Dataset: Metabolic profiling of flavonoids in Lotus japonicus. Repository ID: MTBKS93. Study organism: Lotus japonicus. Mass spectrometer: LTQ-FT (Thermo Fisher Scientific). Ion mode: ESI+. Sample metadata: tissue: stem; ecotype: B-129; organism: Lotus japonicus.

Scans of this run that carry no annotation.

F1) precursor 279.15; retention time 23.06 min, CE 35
179.95 999
262.01 930
162.84 361
144.90 208
234.73 129
262.98 99
180.92 82
230.45 56
243.94 38
261.15 35
84.72 32
126.93 31
163.86 24
162.00 22
84.90 21
97.96 20

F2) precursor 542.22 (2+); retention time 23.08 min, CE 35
411.46 999
412.00 338
410.45 142
736.37 124
736.71 112
281.00 90
737.26 60
410.81 54
412.53 32
281.56 27
509.55 21
491.44 20

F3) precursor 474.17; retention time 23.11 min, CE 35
327.04 999
345.04 207
328.04 172
456.05 158
346.01 53
456.99 34
322.86 28

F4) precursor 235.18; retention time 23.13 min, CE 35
85.91 999
86.95 71

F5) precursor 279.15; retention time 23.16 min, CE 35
261.97 999
179.99 949
162.85 400
144.87 173
230.51 151
234.79 140
262.97 105
261.00 60
236.87 47
244.00 42
98.94 41
97.90 41
126.93 40
180.93 38
237.08 31
266.38 30
84.91 27
163.92 25
162.17 21
238.93 20

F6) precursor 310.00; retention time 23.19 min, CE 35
281.92 999
246.00 596
267.83 552
243.91 257
203.90 220
244.99 139
246.97 132
280.90 131
282.92 127
201.85 101
209.05 81
176.87 75
266.78 70
207.95 51
209.83 51
244.64 50
268.86 50
174.95 50
210.00 48
202.90 40
265.78 37
224.78 31
239.89 31
179.98 27
210.86 24

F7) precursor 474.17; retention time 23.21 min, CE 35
327.09 999
328.05 182
344.97 174
456.06 172
457.09 38
346.02 37

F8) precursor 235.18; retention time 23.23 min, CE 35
86.00 999
86.95 55

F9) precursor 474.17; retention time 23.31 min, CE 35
327.05 999
345.08 212
328.03 169
456.04 153
457.05 31
346.07 31

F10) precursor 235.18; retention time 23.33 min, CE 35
85.96 999
87.01 56

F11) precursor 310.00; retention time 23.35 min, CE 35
281.90 999
246.01 660
267.86 631
243.99 342
246.96 213
245.03 212
203.96 195
280.86 149
282.90 140
201.91 117
268.88 86
266.89 85
207.95 79
176.79 60
209.03 59
208.83 55
174.92 45
210.09 41
202.93 40
211.09 35
265.79 34
239.84 31
209.92 31
210.92 30
204.97 27
180.02 26
279.95 21
292.95 21
182.02 20

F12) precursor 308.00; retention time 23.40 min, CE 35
279.92 999
244.00 978
265.88 651
201.91 396
244.95 317
280.90 122
207.97 118
174.84 106
209.01 97
266.91 81
222.94 49
237.85 47
202.94 47
180.04 34
281.82 27
257.66 24
246.08 23
298.52 22
238.14 21
257.02 20
245.83 20
256.86 20
179.83 20
175.91 20

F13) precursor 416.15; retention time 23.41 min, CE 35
389.06 999
390.09 166
317.08 80
344.03 67
284.13 28
345.00 20

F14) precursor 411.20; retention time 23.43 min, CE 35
393.97 999
294.88 568
281.05 99
395.04 82
232.04 79
280.02 48
279.17 44
258.79 35
295.95 31
281.51 30
258.99 26
365.89 24
366.11 24
391.90 21

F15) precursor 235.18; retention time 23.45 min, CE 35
85.91 999
86.90 48

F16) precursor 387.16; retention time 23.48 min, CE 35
225.02 999
266.99 203
226.03 139
306.52 104
268.45 69
185.01 67
337.29 66
224.54 60
255.82 60
371.26 58
306.04 50
268.62 49
268.98 47
342.96 43
207.04 41
335.89 41
333.27 38
340.94 38
304.91 38
207.27 36
369.00 35
280.03 35
269.42 34
369.80 33
295.92 33
299.86 33
298.95 33
376.61 31
205.77 31
350.05 30
261.76 29
379.12 28
287.11 28
317.92 28
337.56 27
368.17 27

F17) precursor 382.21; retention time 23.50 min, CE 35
202.92 999
364.64 249
312.83 72
313.90 44
185.06 40

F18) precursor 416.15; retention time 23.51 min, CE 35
389.01 999
390.05 150
344.00 107
317.03 86
283.96 36

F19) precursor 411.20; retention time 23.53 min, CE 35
393.97 999
294.91 579
395.02 83
231.95 47
280.05 32
374.46 32
258.88 29
280.96 26
389.96 25
295.97 22
279.00 21
366.58 21
281.18 21
280.45 20
374.25 20

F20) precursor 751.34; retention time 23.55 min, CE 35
387.10 999

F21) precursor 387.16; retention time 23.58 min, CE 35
225.04 999
267.06 259
225.94 142
184.91 128
268.15 126
327.23 83
369.04 55
369.18 51
332.22 50
344.97 41
301.33 40
343.32 39
343.22 38
301.05 35
327.00 34
325.66 33
363.67 33
219.13 31
349.36 30
304.41 28
332.00 26
131.03 25
340.05 25
364.78 25
297.78 24
202.95 22
315.86 20
297.05 20

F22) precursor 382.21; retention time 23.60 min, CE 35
202.99 999
364.70 290
312.88 46
313.88 36
185.04 34
204.05 22

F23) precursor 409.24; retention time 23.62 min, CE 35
211.05 999
229.01 595
389.03 302
372.95 244
193.04 86
175.04 78
279.04 65
246.95 62
390.72 57
246.74 56
390.08 54
341.86 31
391.07 28
133.01 25

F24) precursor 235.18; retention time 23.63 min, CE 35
85.91 999
86.97 55

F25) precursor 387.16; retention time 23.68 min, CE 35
225.04 999
266.99 274
368.92 121
225.89 121
267.23 116
370.12 86
344.90 83
377.58 78
341.01 75
340.79 67
375.58 66
340.01 64
378.36 63
307.09 63
364.45 63
368.03 58
378.23 57
231.42 53
296.62 50
379.45 49
288.95 49
369.49 46
218.05 46
305.94 45
184.86 44
255.41 43
343.14 40
278.12 39
349.96 39
367.67 38
262.91 38
378.64 38
321.87 36
339.77 35
287.32 35
370.50 34

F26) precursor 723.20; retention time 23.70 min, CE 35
590.86 999
591.91 55
592.17 32

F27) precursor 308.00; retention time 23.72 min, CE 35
279.95 999
243.96 919
265.84 686
201.92 376
245.04 350
243.17 173
208.99 139
280.88 136
174.89 114
281.08 107
208.01 102
266.86 94
215.11 79
216.01 75
180.06 61
237.94 44
256.93 37
258.03 36
245.97 34
267.98 27
190.86 26
202.94 23

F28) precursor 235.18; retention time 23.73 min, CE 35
85.97 999
86.96 49

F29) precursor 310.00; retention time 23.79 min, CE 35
281.91 999
245.98 598
267.82 566
243.94 270
203.91 216
244.99 170
246.99 147
209.05 128
280.99 106
201.88 98
282.93 92
266.82 77
176.87 76
207.92 56
239.96 42
268.86 42
209.95 41
210.95 37
224.95 35
174.96 35
202.83 35
203.02 34
179.98 26
204.89 25

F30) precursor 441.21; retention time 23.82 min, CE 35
324.87 999
423.73 275
262.06 61
162.88 30
288.87 25
